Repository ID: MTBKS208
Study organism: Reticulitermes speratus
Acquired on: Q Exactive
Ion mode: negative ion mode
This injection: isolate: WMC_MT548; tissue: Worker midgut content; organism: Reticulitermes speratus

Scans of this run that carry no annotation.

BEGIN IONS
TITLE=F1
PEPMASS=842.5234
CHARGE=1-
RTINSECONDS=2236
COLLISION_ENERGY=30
96.959 73
148.946 13
177.090 14
236.772 13
281.247 100
283.265 32
404.342 13
END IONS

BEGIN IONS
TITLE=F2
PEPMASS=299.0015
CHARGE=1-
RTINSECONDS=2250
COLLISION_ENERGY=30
99.924 18
115.919 12
144.922 13
145.902 10
181.011 14
181.896 43
183.912 67
187.940 31
197.005 17
209.006 45
225.000 46
231.931 13
252.995 100
271.007 56
END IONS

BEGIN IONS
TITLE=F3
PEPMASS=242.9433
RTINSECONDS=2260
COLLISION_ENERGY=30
78.958 4
103.919 3
115.919 7
118.965 3
130.982 12
131.983 4
143.908 3
146.960 92
147.963 3
152.903 6
158.977 9
174.955 100
187.063 2
189.007 23
END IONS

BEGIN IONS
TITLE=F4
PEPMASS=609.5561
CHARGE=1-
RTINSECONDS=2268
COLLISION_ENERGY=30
62.004 46
67.983 50
96.060 57
174.954 100
268.149 77
563.555 99
579.417 71
END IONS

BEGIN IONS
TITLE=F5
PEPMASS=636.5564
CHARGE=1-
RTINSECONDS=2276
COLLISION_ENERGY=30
50.912 15
58.028 18
146.937 100
159.828 20
190.927 38
229.811 23
403.452 23
479.674 24
590.553 39
END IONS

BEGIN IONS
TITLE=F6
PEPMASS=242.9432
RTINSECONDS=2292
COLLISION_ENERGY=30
69.918 4
78.958 6
118.965 6
124.025 3
124.890 5
130.982 8
146.960 100
152.903 11
158.977 6
174.955 94
175.958 4
183.890 4
189.007 23
196.894 5
END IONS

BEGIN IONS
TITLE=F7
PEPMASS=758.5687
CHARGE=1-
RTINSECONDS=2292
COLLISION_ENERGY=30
53.934 8
102.030 13
126.832 10
268.747 11
281.248 100
282.248 11
297.279 39
298.282 13
452.769 12
538.732 10
758.566 15
END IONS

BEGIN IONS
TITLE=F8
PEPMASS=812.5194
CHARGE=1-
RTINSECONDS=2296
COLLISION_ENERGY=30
66.902 4
112.137 5
281.248 100
282.253 8
464.312 8
728.557 22
END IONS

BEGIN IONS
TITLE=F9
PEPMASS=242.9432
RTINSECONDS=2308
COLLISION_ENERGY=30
90.887 3
99.977 3
115.919 10
118.964 6
130.982 11
146.960 92
152.903 9
158.977 7
174.955 100
183.894 3
189.007 23
END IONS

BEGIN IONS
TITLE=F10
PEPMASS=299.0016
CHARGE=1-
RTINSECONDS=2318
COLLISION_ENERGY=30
115.919 18
136.908 26
144.922 14
181.010 20
181.896 49
183.912 74
187.941 38
194.822 13
209.006 41
225.001 59
231.930 13
252.995 100
271.008 74
271.968 13
END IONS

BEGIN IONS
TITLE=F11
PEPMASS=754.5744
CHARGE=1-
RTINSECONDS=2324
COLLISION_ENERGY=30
65.000 7
96.095 8
279.232 100
281.247 40
754.570 18
END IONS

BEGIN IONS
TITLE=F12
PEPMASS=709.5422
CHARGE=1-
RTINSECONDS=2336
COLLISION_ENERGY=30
64.001 63
69.035 66
98.000 64
108.018 76
124.001 77
218.921 73
281.249 100
403.979 78
END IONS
